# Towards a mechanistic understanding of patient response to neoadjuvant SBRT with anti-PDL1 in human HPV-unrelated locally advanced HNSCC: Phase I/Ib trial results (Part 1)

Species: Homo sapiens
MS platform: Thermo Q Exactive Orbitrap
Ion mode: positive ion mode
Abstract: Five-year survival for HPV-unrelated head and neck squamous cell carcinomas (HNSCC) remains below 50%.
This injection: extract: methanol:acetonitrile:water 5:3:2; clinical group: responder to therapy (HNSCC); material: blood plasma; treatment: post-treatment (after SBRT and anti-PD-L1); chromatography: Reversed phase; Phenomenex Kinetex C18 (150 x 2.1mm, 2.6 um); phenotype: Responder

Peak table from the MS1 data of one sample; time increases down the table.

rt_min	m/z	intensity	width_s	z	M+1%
3.88	157.989	2.2e5	13	-	-
3.88	80.050	2.2e5	20	-	-
3.88	168.999	2.1e5	16	-	-
3.88	342.015	1.9e5	7	-	-
3.88	196.993	1.5e5	17	-	-
3.88	200.012	1.5e5	13	-	-
3.88	160.984	1.3e5	18	-	-
3.88	219.976	1.3e5	8	-	-
3.88	99.014	1.1e5	6	-	-
3.88	367.991	1.0e5	6	-	-
3.88	198.010	9.2e4	10	-	-
3.88	212.986	9.0e4	8	-	-
3.88	171.076	8.7e4	14	-	-
3.88	118.050	7.0e4	6	-	-
3.88	153.033	6.9e4	33	-	-
3.88	129.066	6.0e4	6	-	-
3.88	123.045	5.9e4	7	-	-
3.88	151.061	5.5e4	6	-	-
3.88	166.064	5.3e4	4	-	-
3.88	127.972	5.2e4	2	-	-
3.88	194.975	5.2e4	3	-	-
3.88	512.334	2.3e5	3	1	26
3.88	659.834	1.0e5	3	-	-
3.89	83.081	9.8e4	10	-	-
3.89	171.959	8.4e4	5	-	-
3.89	338.341	5.4e4	4	-	-
3.89	293.098	4.6e4	2	-	-
3.89	112.967	1.0e5	17	-	-
3.89	82.015	7.0e4	10	-	-
3.89	296.648	4.9e4	5	-	-
3.90	190.979	1.5e5	16	-	-
3.90	330.675	9.8e4	6	-	-
3.90	140.021	6.5e4	7	-	-
3.90	182.033	6.4e4	6	-	-
3.91	296.146	1.9e5	9	-	-
3.91	371.327	8.8e4	4	-	-
3.91	193.504	8.4e4	10	-	-
3.91	113.519	7.9e4	7	-	-
3.91	311.633	7.6e4	6	-	-
3.91	101.035	7.5e4	9	-	-
3.91	584.205	7.3e4	16	-	-
3.91	400.266	7.2e4	10	-	-
3.91	122.060	6.1e4	4	-	-
3.91	157.134	5.7e4	3	-	-
3.92	70.013	6.5e4	5	-	-
3.93	109.377	1.4e5	3	-	-
3.93	110.669	1.3e5	2	-	-
3.93	194.117	7.1e4	17	-	-
3.93	88.113	6.8e4	2	-	-
3.93	153.066	6.1e4	6	-	-
3.93	184.097	4.5e4	5	-	-
3.93	271.227	6.1e4	5	-	-
3.93	203.022	5.4e4	6	-	-
3.94	149.071	9.8e4	25	-	-
3.94	140.071	9.4e4	11	-	-
3.94	69.495	4.4e4	3	-	-
3.94	94.547	1.7e5	5	-	-
3.94	89.004	7.6e4	3	-	-
3.94	94.066	6.3e4	3	-	-
3.95	133.033	1.1e5	8	-	-
3.95	179.014	9.8e4	5	-	-
3.95	381.986	8.0e4	17	-	-
3.95	90.008	2.8e5	6	-	-
3.95	131.035	2.3e5	6	-	-
3.95	133.927	1.6e5	10	-	-
3.95	156.994	1.2e5	5	-	-
3.95	341.923	7.0e4	10	-	-
3.95	219.500	5.9e4	3	-	-
3.95	117.530	5.2e4	2	-	-
3.95	121.040	4.8e4	3	-	-
3.96	96.962	2.3e5	9	-	-
3.96	177.087	1.9e5	16	-	-
3.96	90.006	1.7e5	6	-	-
3.96	102.067	1.5e5	18	-	-
3.96	173.956	1.2e5	6	-	-
3.96	313.928	9.8e4	7	-	-
3.96	174.999	6.8e4	5	-	-
3.96	206.021	6.7e4	6	-	-
3.96	85.068	6.6e4	4	-	-
3.96	185.989	6.1e4	10	-	-
3.96	165.007	5.5e4	3	-	-
3.96	169.977	3.4e5	10	-	-
3.96	211.987	3.3e5	6	-	-
3.96	117.028	3.2e5	6	-	-
3.96	582.207	2.4e5	7	1	50
3.96	287.888	2.2e5	7	-	-
3.96	119.026	2.1e5	5	-	-
3.96	128.107	1.9e5	34	-	-
3.96	111.985	1.7e5	7	-	-
3.96	105.091	1.7e5	29	-	-
3.96	119.523	1.6e5	10	-	-
3.96	486.960	1.6e5	4	-	-
3.96	656.225	1.4e5	7	-	-
3.96	326.920	1.3e5	2	-	-
3.96	212.012	1.3e5	4	-	-
3.96	329.006	1.3e5	7	-	-
3.96	242.022	1.3e5	5	-	-
3.96	217.104	1.2e5	16	-	-
3.96	157.006	1.2e5	8	-	-
3.96	170.985	1.1e5	5	-	-
3.96	241.002	7.4e4	7	-	-
3.96	229.012	7.3e4	16	-	-
3.96	132.004	7.0e4	6	-	-
3.96	118.065	6.8e4	32	-	-
3.96	192.062	6.8e4	17	-	-
3.96	316.891	6.4e4	7	-	-
3.96	322.077	6.3e4	3	-	-
3.96	135.992	6.1e4	8	-	-
3.96	249.939	6.1e4	5	-	-
3.96	192.964	5.5e4	3	-	-
3.96	129.959	5.3e4	6	-	-
3.96	162.076	5.1e4	4	-	-
3.97	132.035	3.3e5	3	-	-
3.97	155.987	3.0e5	9	-	-
3.97	183.985	2.9e5	8	2	20
3.97	72.938	2.8e5	9	-	-
3.97	201.991	2.3e5	10	-	-
3.97	137.000	1.9e5	7	-	-
3.97	308.858	1.8e5	5	-	-
3.97	197.001	1.8e5	5	-	-
3.97	139.963	1.8e5	8	-	-
3.97	227.011	1.7e5	4	-	-
3.97	190.967	1.6e5	5	-	-
3.97	175.492	1.6e5	10	-	-
3.97	320.883	1.5e5	4	-	-
3.97	331.915	1.5e5	10	-	-
3.97	481.981	1.5e5	3	-	-
3.97	310.854	1.4e5	4	-	-
3.97	222.016	1.3e5	5	-	-
3.97	282.910	1.2e5	7	-	-
3.97	224.996	1.2e5	3	-	-
3.97	183.982	1.2e5	5	-	-
3.97	247.943	1.0e5	10	-	-
3.97	161.494	9.8e4	6	-	-
3.97	109.377	9.6e4	5	-	-
3.97	67.997	9.6e4	9	-	-
3.97	312.943	9.2e4	5	-	-
3.97	122.964	9.1e4	9	-	-
3.97	239.011	8.8e4	11	-	-
3.97	372.941	8.6e4	7	-	-
3.97	192.976	8.2e4	15	-	-
3.97	231.993	8.0e4	11	-	-
3.97	169.006	7.8e4	7	-	-
3.97	69.496	7.3e4	6	-	-
3.97	277.860	7.2e4	5	-	-
3.97	100.933	7.0e4	9	-	-
3.97	209.946	6.8e4	12	-	-
3.97	115.018	6.3e4	7	-	-
3.97	84.067	6.1e4	8	-	-
3.97	225.986	6.1e4	3	-	-
3.97	271.916	6.0e4	6	-	-
3.97	191.962	5.1e4	2	-	-
3.97	194.975	4.5e4	4	-	-
3.97	166.064	4.5e4	4	-	-
3.97	269.211	4.4e4	3	-	-
3.98	78.000	3.1e5	10	-	-
3.98	129.536	1.2e5	8	-	-
3.98	112.956	5.3e4	3	-	-
3.99	87.005	6.6e4	5	-	-
3.99	89.011	6.0e4	6	-	-
3.99	120.015	5.0e4	2	-	-
3.99	165.994	1.1e5	9	-	-
4.00	114.964	2.0e5	10	-	-
4.00	115.522	4.6e4	3	-	-
4.01	179.991	3.4e4	2	-	-
4.01	156.077	7.7e4	5	-	-
4.01	127.972	5.8e4	10	-	-
4.02	193.989	1.9e5	9	-	-
4.02	612.182	6.6e4	3	-	-
4.02	144.043	6.4e4	2	-	-
4.02	191.962	5.5e4	10	-	-
4.02	309.131	4.9e4	11	-	-
4.03	199.975	1.3e5	11	-	-
4.03	537.148	6.7e4	5	-	-
4.03	559.130	6.2e4	4	-	-
4.03	116.053	5.5e4	2	-	-
4.03	70.013	5.4e4	5	-	-
4.03	122.060	5.2e4	7	-	-
4.03	83.050	5.0e4	2	-	-
4.03	167.107	4.9e4	2	-	-
4.03	485.112	6.2e4	20	-	-
4.03	111.092	4.8e4	9	-	-
4.03	126.537	4.1e4	3	-	-
4.04	117.960	1.6e5	19	-	-
4.04	234.956	1.5e5	12	-	-
4.04	537.166	1.3e5	26	-	-
4.04	125.964	5.5e4	12	-	-
4.04	197.992	5.0e4	5	-	-
4.04	117.028	2.1e5	5	-	-
4.04	125.972	4.1e4	4	-	-
4.05	202.509	6.7e4	9	-	-
4.05	184.933	6.4e4	15	-	-
4.06	88.113	3.9e4	3	-	-
4.06	215.984	1.0e5	5	-	-
4.06	140.070	7.7e4	2	-	-
4.06	118.050	5.3e4	10	-	-
4.07	100.012	6.7e4	4	-	-
4.07	187.071	4.7e4	9	-	-
4.07	139.998	3.9e4	1	-	-
4.07	128.082	3.7e4	3	-	-
